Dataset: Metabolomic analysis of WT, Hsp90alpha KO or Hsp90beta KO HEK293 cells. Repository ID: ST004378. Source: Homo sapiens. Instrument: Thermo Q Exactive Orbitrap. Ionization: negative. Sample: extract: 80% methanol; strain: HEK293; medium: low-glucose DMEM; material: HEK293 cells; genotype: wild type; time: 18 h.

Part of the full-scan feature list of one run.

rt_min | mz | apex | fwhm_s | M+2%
6.43 | 591.127 | 3.8e4 | 12 | -
6.43 | 308.081 | 3.5e4 | 14 | -
6.43 | 253.002 | 3.4e4 | 13 | -
6.43 | 515.138 | 2.9e4 | 9 | -
6.45 | 322.061 | 3.6e5 | 15 | -
6.45 | 204.064 | 3.1e5 | 14 | -
6.45 | 165.069 | 1.5e5 | 14 | -
6.45 | 156.912 | 1.5e5 | 5 | -
6.45 | 286.067 | 1.2e5 | 15 | -
6.45 | 232.059 | 1.1e5 | 14 | -
6.45 | 433.136 | 1.1e5 | 10 | -
6.45 | 427.119 | 9.9e4 | 10 | -
6.45 | 158.910 | 8.2e4 | 6 | -
6.45 | 380.020 | 5.3e4 | 15 | -
6.45 | 329.151 | 5.3e4 | 9 | -
6.45 | 314.062 | 3.2e4 | 10 | -
6.45 | 485.077 | 3.2e4 | 7 | -
6.45 | 362.053 | 2.8e4 | 9 | -
6.47 | 351.133 | 3.7e5 | 10 | -
6.47 | 404.064 | 1.4e5 | 17 | -
6.47 | 179.035 | 1.1e5 | 30 | -
6.47 | 262.049 | 8.4e4 | 15 | -
6.47 | 411.141 | 8.0e4 | 12 | -
6.47 | 509.122 | 7.9e4 | 11 | -
6.47 | 304.033 | 6.1e4 | 12 | -
6.47 | 410.081 | 6.0e4 | 14 | -
6.47 | 298.016 | 5.4e4 | 14 | -
6.47 | 260.060 | 4.3e4 | 14 | -
6.47 | 493.144 | 3.7e4 | 11 | -
6.47 | 227.080 | 3.6e4 | 17 | -
6.47 | 344.052 | 3.1e4 | 14 | -
6.47 | 386.037 | 2.8e4 | 11 | -
6.49 | 222.030 | 2.8e5 | 16 | 33
6.49 | 328.078 | 2.6e5 | 15 | -
6.49 | 155.002 | 2.3e5 | 12 | -
6.49 | 248.054 | 1.5e5 | 18 | -
6.49 | 280.050 | 7.4e4 | 15 | -
6.49 | 307.086 | 4.4e4 | 15 | -
6.49 | 470.089 | 3.3e4 | 15 | -
6.49 | 200.048 | 3.1e4 | 12 | -
6.49 | 391.125 | 2.7e4 | 6 | -
6.51 | 249.049 | 1.2e5 | 19 | -
6.51 | 323.064 | 5.0e4 | 16 | -
6.51 | 119.031 | 4.3e4 | 41 | -
6.51 | 282.039 | 2.9e4 | 15 | -
6.53 | 252.088 | 6.7e4 | 12 | -
6.53 | 122.022 | 4.5e4 | 114 | -
6.53 | 405.067 | 3.2e4 | 14 | -
6.53 | 117.075 | 2.8e4 | 30 | -
6.55 | 201.088 | 1.6e5 | 15 | -
6.55 | 235.072 | 3.9e4 | 11 | -
6.57 | 119.039 | 4.5e4 | 12 | -
6.57 | 131.045 | 2.9e4 | 6 | -
6.59 | 105.664 | 6.0e4 | 5 | -
6.59 | 128.018 | 2.8e4 | 11 | -
6.61 | 187.061 | 6.7e4 | 30 | -
6.61 | 449.190 | 4.6e4 | 12 | -
6.61 | 434.214 | 4.6e4 | 11 | -
6.61 | 135.066 | 3.3e4 | 23 | -
6.61 | 475.137 | 3.3e4 | 13 | -
6.61 | 377.157 | 3.3e4 | 10 | -
6.61 | 393.134 | 3.2e4 | 7 | -
6.61 | 217.108 | 3.0e4 | 19 | -
6.61 | 204.098 | 2.9e4 | 9 | -
6.61 | 140.024 | 2.7e4 | 16 | -
6.64 | 90.019 | 2.7e5 | 19 | -
6.64 | 169.012 | 4.9e4 | 12 | -
6.64 | 367.187 | 3.0e4 | 10 | -
6.66 | 202.108 | 1.8e5 | 16 | -
6.66 | 317.148 | 1.8e5 | 13 | -
6.66 | 262.129 | 1.2e5 | 15 | -
6.66 | 176.039 | 1.2e5 | 24 | -
6.66 | 359.150 | 8.8e4 | 10 | -
6.66 | 139.017 | 5.7e4 | 118 | -
6.66 | 134.074 | 4.1e4 | 13 | -
6.66 | 193.096 | 3.9e4 | 12 | -
6.66 | 160.125 | 3.5e4 | 8 | -
6.66 | 264.136 | 3.3e4 | 7 | -
6.66 | 144.103 | 3.2e4 | 6 | -
6.66 | 146.028 | 3.1e4 | 6 | -
6.66 | 141.067 | 2.8e4 | 24 | -
6.68 | 158.119 | 3.3e5 | 16 | -
6.68 | 218.140 | 9.4e4 | 10 | -
6.68 | 320.088 | 5.9e4 | 10 | -
6.68 | 190.043 | 5.9e4 | 8 | -
6.68 | 333.203 | 5.3e4 | 10 | -
6.68 | 229.192 | 4.8e4 | 10 | -
6.68 | 399.151 | 4.4e4 | 11 | -
6.68 | 133.041 | 3.3e4 | 13 | -
6.68 | 346.139 | 3.0e4 | 17 | -
6.70 | 155.002 | 2.5e5 | 15 | -
6.70 | 188.046 | 1.5e5 | 12 | -
6.70 | 131.093 | 1.4e5 | 27 | -
6.70 | 344.133 | 1.3e5 | 17 | -
6.70 | 415.206 | 7.8e4 | 10 | -
6.70 | 273.182 | 5.9e4 | 11 | -
6.70 | 215.065 | 5.9e4 | 15 | -
6.70 | 118.041 | 5.5e4 | 6 | -
6.70 | 295.097 | 3.8e4 | 6 | -
6.70 | 425.175 | 3.6e4 | 7 | -
6.70 | 261.182 | 3.4e4 | 7 | -
6.72 | 170.080 | 2.2e5 | 15 | -
6.72 | 343.172 | 7.9e4 | 10 | -
6.72 | 228.064 | 7.9e4 | 12 | -
6.72 | 441.153 | 7.4e4 | 10 | -
6.72 | 365.167 | 7.2e4 | 11 | -
6.72 | 226.075 | 6.7e4 | 15 | -
6.72 | 189.034 | 6.2e4 | 11 | -
6.72 | 202.072 | 5.4e4 | 12 | -
6.72 | 110.976 | 4.8e4 | 13 | -
6.72 | 270.049 | 4.4e4 | 11 | -
6.72 | 285.089 | 4.1e4 | 11 | -
6.72 | 133.095 | 3.7e4 | 7 | -
6.74 | 130.081 | 1.8e5 | 13 | -
6.74 | 130.051 | 1.7e5 | 13 | -
6.74 | 130.078 | 1.2e5 | 10 | -
6.74 | 130.048 | 1.2e5 | 12 | -
6.74 | 130.097 | 1.0e5 | 12 | -
6.74 | 264.032 | 4.4e4 | 10 | -
6.74 | 284.112 | 3.9e4 | 7 | -
6.74 | 169.051 | 3.3e4 | 161 | -
6.74 | 371.083 | 2.8e4 | 13 | -
6.76 | 184.098 | 1.2e5 | 13 | -
6.76 | 160.061 | 1.1e5 | 16 | -
6.76 | 180.034 | 5.6e4 | 10 | -
6.76 | 183.044 | 5.5e4 | 11 | -
6.76 | 189.971 | 4.8e4 | 11 | -
6.76 | 188.093 | 3.6e4 | 19 | -
6.76 | 201.053 | 3.0e4 | 12 | -
6.76 | 244.985 | 2.8e4 | 8 | -
6.78 | 214.016 | 2.5e5 | 12 | -
6.78 | 130.128 | 9.7e4 | 16 | -
6.78 | 153.994 | 5.0e4 | 12 | -
6.78 | 296.018 | 4.8e4 | 10 | -
6.78 | 119.030 | 3.8e4 | 18 | -
6.78 | 142.754 | 3.2e4 | 5 | -
6.78 | 183.066 | 3.1e4 | 27 | -
6.78 | 225.098 | 2.9e4 | 10 | -
6.80 | 130.051 | 1.7e5 | 9 | -
6.80 | 247.166 | 6.7e4 | 21 | -
6.80 | 190.051 | 5.5e4 | 17 | -
6.80 | 219.087 | 5.5e4 | 13 | -
6.80 | 235.997 | 4.2e4 | 11 | -
6.80 | 186.077 | 2.7e4 | 7 | -
6.82 | 290.002 | 5.8e4 | 13 | -
6.82 | 119.039 | 4.9e4 | 27 | -
6.82 | 180.067 | 4.3e4 | 6 | -
6.82 | 194.021 | 3.2e4 | 33 | -
6.84 | 305.023 | 5.5e4 | 15 | -
6.84 | 142.996 | 4.6e4 | 27 | -
6.84 | 256.996 | 3.1e4 | 5 | -
6.86 | 207.077 | 7.4e4 | 17 | -
6.86 | 373.105 | 3.4e4 | 9 | -
6.88 | 133.050 | 1.2e5 | 15 | -
6.88 | 132.982 | 3.6e4 | 9 | -
6.88 | 194.956 | 2.7e4 | 16 | -
6.90 | 130.042 | 7.3e4 | 25 | -
6.90 | 429.191 | 4.7e4 | 15 | -
6.90 | 80.975 | 3.9e4 | 24 | -
6.92 | 267.074 | 1.2e5 | 16 | -
6.92 | 322.088 | 1.1e5 | 17 | -
6.92 | 218.118 | 6.5e4 | 16 | -
6.92 | 404.091 | 4.9e4 | 13 | -
6.92 | 535.183 | 4.4e4 | 11 | -
6.92 | 627.246 | 4.1e4 | 5 | -
6.92 | 269.055 | 4.0e4 | 8 | -
6.92 | 360.062 | 3.9e4 | 18 | -
6.92 | 155.035 | 3.6e4 | 11 | -
6.92 | 218.188 | 3.5e4 | 7 | -
6.92 | 229.144 | 3.5e4 | 13 | -
6.92 | 334.021 | 3.4e4 | 15 | -
6.92 | 398.073 | 3.1e4 | 11 | -
6.92 | 135.031 | 3.0e4 | 9 | -
6.92 | 197.082 | 2.8e4 | 6 | -
6.94 | 303.081 | 2.3e5 | 15 | -
6.94 | 376.093 | 1.5e5 | 16 | -
6.94 | 316.080 | 1.2e5 | 15 | -
6.94 | 541.200 | 1.1e5 | 12 | -
6.94 | 318.029 | 9.6e4 | 15 | -
6.94 | 240.085 | 8.1e4 | 16 | -
6.94 | 458.096 | 7.3e4 | 18 | -
6.94 | 338.063 | 5.3e4 | 11 | -
6.94 | 272.091 | 4.4e4 | 12 | -
6.94 | 278.770 | 3.8e4 | 7 | -
6.94 | 398.084 | 3.5e4 | 12 | -
6.94 | 700.298 | 3.1e4 | 6 | -
6.96 | 382.109 | 3.7e5 | 18 | -
6.96 | 517.155 | 7.9e4 | 11 | -
6.96 | 332.096 | 4.5e4 | 10 | -
6.96 | 156.812 | 4.2e4 | 5 | -
6.96 | 352.048 | 4.2e4 | 12 | -
6.96 | 98.659 | 3.7e4 | 7 | -
6.96 | 149.061 | 3.3e4 | 15 | -
6.98 | 146.082 | 1.8e5 | 16 | -
6.98 | 219.101 | 1.2e5 | 15 | -
6.98 | 464.113 | 6.9e4 | 17 | -
6.98 | 363.141 | 5.2e4 | 7 | -
6.98 | 75.014 | 5.1e4 | 4 | -
6.98 | 529.169 | 4.9e4 | 10 | -
6.98 | 130.066 | 3.5e4 | 16 | -
